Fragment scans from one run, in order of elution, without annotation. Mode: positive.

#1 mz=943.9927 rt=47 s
peak_mz   rel_int
-------------------
943.9943  999
451.4946  151
454.9389  124
678.9536  116
497.5906  100
304.9377  89
886.6671  83
321.9348  70
498.9897  32

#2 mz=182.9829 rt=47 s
peak_mz   rel_int
-------------------
159.9674  999
177.9828  476
141.9613  409
97.9667   214
140.9536  198
154.9451  178
142.9642  173
155.1183  167
98.8944   150
159.9189  145

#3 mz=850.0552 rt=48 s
peak_mz   rel_int
-------------------
807.9958  999
850.0523  389
809.0077  167
675.9896  117
299.9204  111
451.9436  90
676.9666  89
807.8557  80
808.9049  73
236.9537  66

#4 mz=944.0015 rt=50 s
peak_mz   rel_int
-------------------
533.9747  999
451.4819  881
565.9485  764
267.0962  690
357.8986  573
398.7970  411
294.8547  382
777.9929  382
534.9527  352
747.5728  220

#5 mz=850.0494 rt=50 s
peak_mz   rel_int
-------------------
807.9971  999
563.9634  167
675.9728  129
809.0028  128
319.9400  111
808.9547  73
227.9228  56
563.7595  54
583.9280  52
297.9431  50

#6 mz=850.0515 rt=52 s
peak_mz   rel_int
-------------------
808.0037  999
850.0511  470
675.9539  190
675.9915  187
807.9182  170
809.0157  151
319.9346  147
563.9802  108
227.9373  79
471.9650  72

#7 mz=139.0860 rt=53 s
peak_mz   rel_int
-------------------
139.0876  999
121.0737  139

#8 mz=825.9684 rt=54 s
peak_mz   rel_int
-------------------
825.9663  999
337.8877  163
381.8730  153
581.9221  153
287.9067  150
365.9382  145
696.9487  145
245.8993  142
821.9794  137
449.9234  135

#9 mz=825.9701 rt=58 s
peak_mz   rel_int
-------------------
825.9709  999
469.9193  392
250.9388  254
451.8195  215
254.9357  180
315.8780  180
775.9479  177
335.9034  167
585.0393  167
579.9258  154

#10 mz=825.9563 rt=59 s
peak_mz   rel_int
-------------------
825.9531  999
695.9272  155
581.9171  151
433.9292  142
243.9025  140
319.9040  132
488.8594  119
335.9051  117
357.9111  110
619.8284  99

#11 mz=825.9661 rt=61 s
peak_mz   rel_int
-------------------
245.8942  999
581.9385  985
339.8965  914
262.8925  802
263.8746  788
783.9225  788
823.0321  788
559.9437  703
333.0511  675
389.9919  675

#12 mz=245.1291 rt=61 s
peak_mz   rel_int
-------------------
120.0779  999
227.1721  746
230.1189  658
218.9292  493
217.1325  367
154.0758  228

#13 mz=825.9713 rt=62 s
peak_mz   rel_int
-------------------
825.9789  999
469.9209  321
561.9294  191
822.9244  191
823.0284  182
245.9028  170
581.9048  170
254.9358  157
583.7997  157
270.9362  154

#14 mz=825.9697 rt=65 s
peak_mz   rel_int
-------------------
825.9680  999
822.0244  158
416.9215  147
363.9561  141
539.9008  139
246.9086  130
581.9417  125
337.8981  112
561.9034  110
713.9376  110

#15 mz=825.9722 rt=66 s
peak_mz   rel_int
-------------------
825.9645  999
581.9555  270
321.9302  235
253.9708  219
219.1085  197
447.9071  184
211.1168  181
259.9008  181
663.2091  178
694.9565  174

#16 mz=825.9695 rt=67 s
peak_mz   rel_int
-------------------
825.9656  999
581.9360  137
434.9397  87
583.9195  80
263.8971  75
309.9095  75
584.9410  73
319.9317  69
693.9502  65
254.9705  63

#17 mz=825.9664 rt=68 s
peak_mz   rel_int
-------------------
825.9722  999
339.8946  190
581.9497  142
247.9667  108
469.9154  105
693.9474  103
217.1013  101
297.9272  100
559.9181  98
335.8978  90

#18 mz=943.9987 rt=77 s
peak_mz   rel_int
-------------------
944.0027  999
520.8471  133
669.6527  115
348.9243  99
597.1681  95
623.1337  95
596.1229  88
484.8064  84
765.1432  80
476.1597  71

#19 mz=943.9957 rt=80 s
peak_mz   rel_int
-------------------
195.0735  999
341.8009  621
181.0472  607
641.0877  580
562.8731  526
331.0123  459
520.9356  459
519.9794  405
677.9747  405
403.9593  378

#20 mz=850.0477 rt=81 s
peak_mz   rel_int
-------------------
808.0013  999
850.0502  364
675.9944  187
809.0076  175
807.8677  154
359.9425  88
676.9942  88
543.9699  82
693.9683  80
431.9685  72

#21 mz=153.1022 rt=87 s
peak_mz   rel_int
-------------------
135.0923  999
123.0955  775
98.0901   617
134.0678  516

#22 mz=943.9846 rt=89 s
peak_mz   rel_int
-------------------
223.1039  999
495.8452  879
340.9107  859
219.1127  739
731.0496  739
250.9107  720
520.7965  679
545.9547  620
275.8620  540
789.9611  540

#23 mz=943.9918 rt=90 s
peak_mz   rel_int
-------------------
943.9894  999
480.4894  162
310.0815  150
506.0599  105
542.9336  102
613.8490  97
332.8661  94
902.9955  94
541.0416  91
512.7591  79

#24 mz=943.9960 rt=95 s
peak_mz   rel_int
-------------------
943.9886  999
303.9071  175
249.1161  168
409.0182  168
545.9440  165
159.0377  145
745.0356  131
592.8439  128
747.8622  114
672.4988  111

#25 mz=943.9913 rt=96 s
peak_mz   rel_int
-------------------
944.0026  999
887.6995  240
615.0005  220
652.9272  212
415.7828  208
451.1082  197
768.8069  165
586.7973  145
545.9554  134
464.8981  122

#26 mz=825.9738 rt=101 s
peak_mz   rel_int
-------------------
825.9803  999
210.9212  309
595.1766  255
693.9377  251
248.8701  238
583.8946  221
479.9120  217
260.9250  214
334.9613  194
359.9215  180

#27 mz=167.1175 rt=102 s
peak_mz   rel_int
-------------------
167.1168  999
162.0041  369
143.9901  361
124.1045  219
120.0825  154

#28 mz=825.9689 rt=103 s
peak_mz   rel_int
-------------------
825.9672  999
337.9138  142
693.9374  125
247.9383  98
197.1218  96
456.9164  96
449.9019  93
362.7432  91
235.9347  79
691.9796  74

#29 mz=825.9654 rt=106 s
peak_mz   rel_int
-------------------
825.9697  999
219.1161  229
449.9217  227
469.9162  190
245.8832  160
496.8571  158
194.0752  155
817.5867  155
171.9597  150
695.9092  148

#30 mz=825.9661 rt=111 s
peak_mz   rel_int
-------------------
825.9592  999
581.9382  166
700.0067  163
471.9254  151
811.6467  133
317.9338  130
693.9821  128
539.9268  125
429.2141  113
712.9878  113

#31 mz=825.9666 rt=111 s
peak_mz   rel_int
-------------------
825.9570  999
469.9208  570
245.8829  299
454.9440  283
336.9030  264
581.8974  256
334.9437  249
221.0904  226
342.9129  226
379.1497  226

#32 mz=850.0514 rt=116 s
peak_mz   rel_int
-------------------
808.0054  999
850.0535  445
808.9971  250
807.9213  148
675.9769  110
249.9028  106
563.9666  95
543.9577  92
175.9856  89
245.9242  83

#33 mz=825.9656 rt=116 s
peak_mz   rel_int
-------------------
825.9724  999
582.9492  222
252.9372  179
693.9667  177
357.8951  165
175.9831  163
313.0774  158
337.9089  134
540.9545  134
263.8955  129

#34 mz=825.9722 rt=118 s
peak_mz   rel_int
-------------------
825.9675  999
251.1430  265
581.9839  191
245.8602  187
512.9948  184
145.0424  176
246.8777  176
693.8103  169
657.9469  152
539.1512  141

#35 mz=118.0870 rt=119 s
peak_mz   rel_int
-------------------
118.0892  999
118.0654  290
118.2552  54

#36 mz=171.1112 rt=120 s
peak_mz   rel_int
-------------------
171.1105  999
115.0466  153
126.0925  142
153.0875  139
100.0709  136
125.9836  125
84.9550   122

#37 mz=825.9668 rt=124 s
peak_mz   rel_int
-------------------
825.9720  999
321.9233  156
185.0847  139
355.9074  139
469.9448  132
622.0150  130
108.0465  120
154.0221  110
690.0164  106
263.9008  101

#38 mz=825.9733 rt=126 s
peak_mz   rel_int
-------------------
825.9702  999
693.9535  281
245.8900  244
359.8395  237
399.9149  230
263.9000  220
449.8976  209
272.9325  189
258.9680  182
355.8975  182

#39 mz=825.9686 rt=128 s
peak_mz   rel_int
-------------------
825.9767  999
693.9285  222
245.8995  202
579.9568  187
437.9848  152
337.8944  143
186.9410  140
330.9551  140
268.8831  131
409.9460  129

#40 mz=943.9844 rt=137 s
peak_mz   rel_int
-------------------
943.9750  999
326.8629  240
525.8690  237
638.0511  185
902.0171  166
424.4754  159
509.9044  155
893.8804  155
525.6714  141
749.8030  130

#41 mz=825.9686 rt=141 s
peak_mz   rel_int
-------------------
355.8750  999
326.0191  984
279.9399  893
500.8398  863
822.0234  863
210.9102  832
581.9601  832
525.9215  787
469.9168  772
821.9658  772

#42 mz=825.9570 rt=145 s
peak_mz   rel_int
-------------------
825.9568  999
581.9258  195
255.9287  165
391.9752  159
357.9083  156
579.9351  150
694.9417  150
400.7947  147
284.8364  141
243.8985  133

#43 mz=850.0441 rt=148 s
peak_mz   rel_int
-------------------
807.9963  999
850.0397  480
809.0115  255
675.9835  119
563.9638  88
319.9324  80
543.9553  77
431.9552  74
807.8408  69
229.9021  65

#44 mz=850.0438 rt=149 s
peak_mz   rel_int
-------------------
808.0063  999
850.0563  280
808.9910  232
543.9496  117
675.9819  105
236.9568  83
155.0033  79
299.8997  79
808.8693  75
808.9385  69

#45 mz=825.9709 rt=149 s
peak_mz   rel_int
-------------------
825.9771  999
581.9324  179
252.8119  146
822.0264  136
335.1382  133
337.9129  133
742.8980  126
789.9748  121
245.8727  118
414.7901  118

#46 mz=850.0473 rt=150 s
peak_mz   rel_int
-------------------
808.0034  999
809.0170  123
675.9802  103
655.9844  98
563.9628  97
431.9433  90
243.9450  82
227.9373  69
409.9537  60
235.9834  55

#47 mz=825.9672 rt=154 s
peak_mz   rel_int
-------------------
825.9639  999
307.8965  261
420.7178  257
469.8879  246
415.0098  238
236.9546  201
693.9548  193
247.9346  189
433.9478  189
469.9205  189

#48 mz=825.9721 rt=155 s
peak_mz   rel_int
-------------------
825.9675  999
581.9344  300
693.9736  208
511.1800  205
449.9161  187
265.8679  184
314.0951  175
658.9758  175
224.0608  164
417.8939  149

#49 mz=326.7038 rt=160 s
peak_mz   rel_int
-------------------
244.1240  999
169.1301  415
185.1684  263
213.1608  246
185.1543  244
227.1106  192
310.2101  171
267.2618  160
285.2632  148
198.1227  141

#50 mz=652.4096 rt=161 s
peak_mz   rel_int
-------------------
244.1283  999
652.4118  225
440.2509  170
244.0546  143
246.1342  137
410.2715  133
262.1135  116
296.9980  111
381.2733  103
441.2427  101

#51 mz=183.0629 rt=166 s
peak_mz   rel_int
-------------------
183.0605  999
159.9682  251
96.0829   216
111.9859  188
114.9708  172
177.9815  145
141.9598  136
174.9586  123
160.9676  109
164.1046  101

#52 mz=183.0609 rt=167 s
peak_mz   rel_int
-------------------
183.0611  999
159.9666  564
113.9605  115
77.0460   107
100.9315  107
177.9452  96
90.9461   92
140.9192  78
155.1019  75
98.0995   71

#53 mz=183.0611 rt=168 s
peak_mz   rel_int
-------------------
183.0576  999
159.9699  579
141.9569  572
97.9749   224
113.0709  173
97.9450   139
101.9496  139
139.1312  139
156.1400  98
160.1519  41

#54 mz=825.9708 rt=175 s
peak_mz   rel_int
-------------------
825.9675  999
233.1284  241
822.9178  119
382.1466  107
472.9078  107
822.8714  107
822.0176  105
245.8736  98
223.0643  96
263.9106  94

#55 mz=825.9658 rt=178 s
peak_mz   rel_int
-------------------
825.9661  999
210.1152  181
157.0799  170
233.1337  164
711.9314  161
277.9246  155
294.9510  147
357.9082  141
370.0536  138
346.9855  132

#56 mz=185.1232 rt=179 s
peak_mz   rel_int
-------------------
163.1147  999
125.0893  556
140.9638  272
180.0168  170

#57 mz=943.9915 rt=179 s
peak_mz   rel_int
-------------------
943.9820  999
424.4593  200
269.0364  161
360.9370  161
582.6259  142
761.0523  129
708.8036  118
512.7004  115
321.1500  101
586.9550  101

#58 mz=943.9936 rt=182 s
peak_mz   rel_int
-------------------
943.9980  999
251.1375  193
745.1572  148
443.8949  142
256.8961  136
575.7007  133
613.2274  127
640.1792  127
267.1254  122
509.0708  122

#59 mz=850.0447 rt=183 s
peak_mz   rel_int
-------------------
807.9979  999
675.9772  148
563.9732  144
299.9228  135
809.0198  130
583.9703  97
236.9530  79
451.9489  68
543.9091  56
655.9658  55

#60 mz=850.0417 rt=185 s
peak_mz   rel_int
-------------------
807.9984  999
850.0411  453
809.0028  437
675.9579  202
808.9471  130
246.9139  105
543.9442  93
219.1095  91
225.9406  91
299.9290  83

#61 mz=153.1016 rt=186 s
peak_mz   rel_int
-------------------
153.1026  999
109.0730  143
150.0806  33

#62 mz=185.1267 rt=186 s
peak_mz   rel_int
-------------------
185.1301  999
168.0462  249
167.1081  134
161.9771  130
181.1279  130
163.1004  104

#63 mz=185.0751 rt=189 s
peak_mz   rel_int
-------------------
163.1127  999
161.9731  552
144.0489  536
180.0155  487
93.0717   366
140.0966  284
163.0001  187

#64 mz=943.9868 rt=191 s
peak_mz   rel_int
-------------------
943.9761  999
902.0527  388
668.1388  291
343.0348  263
229.1042  235
330.9862  228
893.7125  181
540.1208  167
468.9330  160
332.0681  139

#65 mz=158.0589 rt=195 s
peak_mz   rel_int
-------------------
106.9943  999

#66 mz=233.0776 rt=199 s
peak_mz   rel_int
-------------------
233.0754  999
217.1036  174
213.1093  156
153.0148  110
173.0758  97
190.1234  87

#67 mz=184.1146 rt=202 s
peak_mz   rel_int
-------------------
159.9742  999
161.1012  577
141.9598  553
148.9837  553
156.1339  363
116.0072  351
145.0660  333
113.9694  303
161.0784  303
89.9319   291

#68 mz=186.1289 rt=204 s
peak_mz   rel_int
-------------------
163.1140  999
186.1299  514
161.1055  345
121.0635  310
181.1161  310
164.1168  250
99.0587   235
181.9700  205
140.9970  100
163.1501  60

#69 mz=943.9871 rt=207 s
peak_mz   rel_int
-------------------
943.9841  999
253.1597  178
348.9794  159
605.6582  159
859.3289  159
233.1186  146
489.8913  146
541.4495  143
746.1158  143
332.0135  140

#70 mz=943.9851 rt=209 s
peak_mz   rel_int
-------------------
943.9910  999
219.1035  406
746.2277  236
550.5160  216
374.8673  187
899.9327  128
489.7681  118
185.0815  111
471.5551  111
392.8982  92

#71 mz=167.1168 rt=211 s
peak_mz   rel_int
-------------------
167.1189  999
125.9833  362
165.1398  238
102.9723  205
84.9576   181
120.9754  181
147.1286  44

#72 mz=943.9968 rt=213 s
peak_mz   rel_int
-------------------
944.0040  999
219.1174  280
460.4045  233
445.7913  223
197.1180  180
234.1063  180
732.8553  180
235.1340  173
252.8295  166
267.1080  163

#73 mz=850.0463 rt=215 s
peak_mz   rel_int
-------------------
807.9993  999
808.9973  235
440.0023  111
523.9778  99
676.0014  85
563.9471  80
655.9742  69
625.9537  68
807.6995  64
228.9075  58

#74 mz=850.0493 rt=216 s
peak_mz   rel_int
-------------------
808.0080  999
850.0504  340
563.9738  187
809.0108  144
808.9952  131
543.9490  113
236.9608  106
675.9870  105
675.8969  68
165.9268  60

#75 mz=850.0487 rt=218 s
peak_mz   rel_int
-------------------
808.0022  999
850.0446  251
809.0174  174
695.9863  75
173.9944  71
676.0077  61
237.9550  58
809.9968  52
425.9118  50
359.0228  49

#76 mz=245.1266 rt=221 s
peak_mz   rel_int
-------------------
245.1265  999
199.1357  162
193.1154  149

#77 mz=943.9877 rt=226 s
peak_mz   rel_int
-------------------
944.0004  999
454.9386  225
726.3477  222
649.8216  194
687.4487  194
627.6100  187
516.8532  179
902.0031  179
310.7596  175
337.9492  171

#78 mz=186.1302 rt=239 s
peak_mz   rel_int
-------------------
163.1125  999
181.1256  350
164.1091  279
186.1287  260
145.0998  217
103.0467  127
165.1145  116
89.0434   112
93.0364   105
182.1253  95

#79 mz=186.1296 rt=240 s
peak_mz   rel_int
-------------------
186.1306  999
163.1146  782
181.1274  361
86.0992   170
164.1201  158
127.0929  145
128.0983  122
99.0635   78
182.1300  76
163.9623  65

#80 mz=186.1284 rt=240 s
peak_mz   rel_int
-------------------
163.1129  999
186.1248  428
180.0128  235
143.9595  135
112.1146  130
164.1158  120
163.0831  110
114.9563  95
132.0671  85
164.9533  85

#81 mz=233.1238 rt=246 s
peak_mz   rel_int
-------------------
191.0828  999
218.0677  589
229.0398  560
207.0578  467
117.0615  453
91.0737   331
218.1090  323
192.0869  316
219.1173  309
188.8381  273

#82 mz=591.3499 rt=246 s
peak_mz   rel_int
-------------------
278.1885  999
279.1935  181
233.1231  104
279.1387  66
217.0335  32
234.1343  31

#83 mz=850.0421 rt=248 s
peak_mz   rel_int
-------------------
808.0027  999
850.0367  239
809.0051  104
319.9291  82
807.9156  77
675.9913  62
317.9515  59
155.9778  56
808.9237  55
431.9532  48

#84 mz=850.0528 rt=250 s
peak_mz   rel_int
-------------------
808.0074  999
850.0577  471
543.9518  192
675.9765  166
808.9979  142
451.9715  104
431.9480  95
472.9449  80
675.9025  71
256.9751  70

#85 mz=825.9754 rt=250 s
peak_mz   rel_int
-------------------
825.9680  999
338.8986  170
434.9247  153
295.0985  140
255.9302  131
618.1503  129
357.9092  118
307.9313  115
693.9570  115
450.9782  112

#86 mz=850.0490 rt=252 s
peak_mz   rel_int
-------------------
808.0118  999
850.0518  382
808.9919  363
810.0065  185
675.9911  178
563.9558  157
411.9514  123
256.9283  114
245.9450  112
317.9337  111

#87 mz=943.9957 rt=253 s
peak_mz   rel_int
-------------------
107.0249  999
489.9168  732
405.0891  647
470.7981  633
768.0920  633
816.9524  619
525.2817  591
751.0142  577
336.1390  535
325.2420  507

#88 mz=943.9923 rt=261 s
peak_mz   rel_int
-------------------
943.9801  999
554.6038  234
415.7195  215
273.9378  197
378.4438  193
253.1455  175
488.6599  175
719.5189  171
233.1218  163
267.1099  152

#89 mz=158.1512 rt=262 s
peak_mz   rel_int
-------------------
158.1548  999
115.9528  59
102.0874  55

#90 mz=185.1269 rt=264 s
peak_mz   rel_int
-------------------
161.1010  999
156.1410  820
180.0271  805
119.0440  715
157.0941  596

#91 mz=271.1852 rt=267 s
peak_mz   rel_int
-------------------
271.1815  999
211.1447  194
231.1415  154
141.1437  122
215.1360  101
236.2151  55
242.0953  25

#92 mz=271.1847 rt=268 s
peak_mz   rel_int
-------------------
271.1865  999
235.1572  244
211.1469  202
91.0583   195
215.1244  153
253.1735  131

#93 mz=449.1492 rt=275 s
peak_mz   rel_int
-------------------
393.0875  999
337.0178  643
394.0716  421
133.0751  319
402.0071  273
395.0872  227
270.0493  213
212.8796  204
343.0221  199
328.9178  185

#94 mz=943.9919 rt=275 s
peak_mz   rel_int
-------------------
943.9866  999
464.0383  251
444.2593  222
863.0781  197
706.5970  190
129.0522  165
252.8030  161
565.9235  150
536.0757  143
870.1287  143

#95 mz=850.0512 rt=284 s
peak_mz   rel_int
-------------------
807.9974  999
850.0479  230
675.9976  198
808.9995  118
233.1295  85
436.9563  83
675.9250  80
480.9949  76
256.2655  75
256.9621  74

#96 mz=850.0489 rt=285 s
peak_mz   rel_int
-------------------
807.9970  999
850.0421  451
675.9843  230
249.8858  97
808.9763  85
233.1296  79
245.9433  78
359.9402  71
348.9632  66
245.8976  52

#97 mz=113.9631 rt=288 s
peak_mz   rel_int
-------------------
113.9639  999
90.9450   871

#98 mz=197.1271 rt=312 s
peak_mz   rel_int
-------------------
197.1252  999
91.0564   141
169.1296  100
137.0844  56
154.0784  53
170.1365  37
171.1066  26
124.1123  25

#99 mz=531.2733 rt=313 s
peak_mz   rel_int
-------------------
119.0850  999
263.1272  239
531.2744  184
120.0875  91
133.0630  85
397.2024  83
135.0808  67
235.1436  38
398.2081  35
415.2137  30

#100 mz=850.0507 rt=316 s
peak_mz   rel_int
-------------------
808.0050  999
850.0608  341
437.1883  214
809.0385  155
809.0062  117
289.9382  98
276.9350  87
563.9531  85
254.9731  82
675.9263  81

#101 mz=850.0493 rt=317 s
peak_mz   rel_int
-------------------
807.9968  999
850.0532  505
808.9836  149
809.0320  149
437.1877  144
807.9232  134
359.9398  129
675.9739  129
451.1979  118
543.9522  115

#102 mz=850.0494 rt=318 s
peak_mz   rel_int
-------------------
807.9995  999
850.0507  400
809.0055  206
319.9321  167
359.9541  153
563.9313  130
227.9237  124
584.9592  120
695.9887  120
675.9834  116

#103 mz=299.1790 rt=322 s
peak_mz   rel_int
-------------------
299.1824  999
257.2559  187
240.1357  158
238.0344  149
219.0287  128
253.1771  110
271.8946  94
283.1674  91
253.0437  80
240.9858  78

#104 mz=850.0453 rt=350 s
peak_mz   rel_int
-------------------
808.0012  999
850.0446  479
809.0153  181
245.9332  158
675.9376  147
675.9868  147
655.9772  118
288.9382  112
227.9292  109
543.9355  103

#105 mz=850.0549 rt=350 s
peak_mz   rel_int
-------------------
807.9843  999
850.0500  417
809.0039  303
676.0032  258
675.9666  202
432.9229  157
584.9620  153
316.1117  132
655.9478  132
328.9553  124

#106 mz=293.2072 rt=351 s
peak_mz   rel_int
-------------------
293.2056  999
251.1555  232
163.1133  194
291.1794  184
255.1800  177
82.9345   160
117.0873  55

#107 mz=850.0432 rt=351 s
peak_mz   rel_int
-------------------
807.9920  999
675.9817  462
543.9510  260
808.9840  220
809.0477  190
563.9645  164
409.9437  140
328.9706  135
320.9129  122
359.8855  122

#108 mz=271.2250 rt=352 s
peak_mz   rel_int
-------------------
235.2114  999
211.1398  395
225.2162  395
211.1253  309
218.1944  309

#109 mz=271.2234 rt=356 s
peak_mz   rel_int
-------------------
271.2205  999
129.0406  344
226.2138  289
211.1504  247
138.1365  238
241.1011  229
242.8591  225
253.0311  206
269.2112  192
235.2037  170

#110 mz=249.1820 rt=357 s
peak_mz   rel_int
-------------------
249.1811  999
193.1204  143
189.0662  24
195.7354  12

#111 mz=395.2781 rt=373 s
peak_mz   rel_int
-------------------
198.8631  999
95.0499   969
314.8483  746
80.9315   701
321.2458  686
342.2820  641

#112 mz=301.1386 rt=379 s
peak_mz   rel_int
-------------------
301.1361  999
299.0392  117
265.0136  81
254.9360  59

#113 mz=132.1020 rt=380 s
peak_mz   rel_int
-------------------
132.1039  999
86.0912   178

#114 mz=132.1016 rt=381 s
peak_mz   rel_int
-------------------
132.1041  999
86.0974   614

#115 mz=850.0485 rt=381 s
peak_mz   rel_int
-------------------
808.0027  999
808.9998  245
675.9832  243
543.9489  190
395.8609  166
462.9958  160
784.7157  160
324.9212  141
583.9979  141
807.8225  137

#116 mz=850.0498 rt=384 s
peak_mz   rel_int
-------------------
808.0007  999
850.0419  544
675.9813  237
543.9631  207
809.0346  177
808.9910  150
431.9389  147
449.1267  144
432.9272  139
337.9323  136

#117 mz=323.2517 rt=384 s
peak_mz   rel_int
-------------------
301.0386  999
299.0652  642
283.2705  514
209.0818  471
283.2257  371

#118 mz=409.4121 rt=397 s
peak_mz   rel_int
-------------------
409.4110  999
84.0802   100
375.2937  94
299.0086  87
136.1020  82
198.8492  76
211.9622  70
215.9776  70
329.2584  49
270.2543  43

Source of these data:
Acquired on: maXis
Study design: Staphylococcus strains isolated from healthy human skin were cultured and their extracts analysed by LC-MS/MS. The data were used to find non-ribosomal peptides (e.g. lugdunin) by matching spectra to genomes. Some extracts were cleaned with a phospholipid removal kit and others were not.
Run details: run type: blank
Dataset: Staphylococcus healthy skin isolates
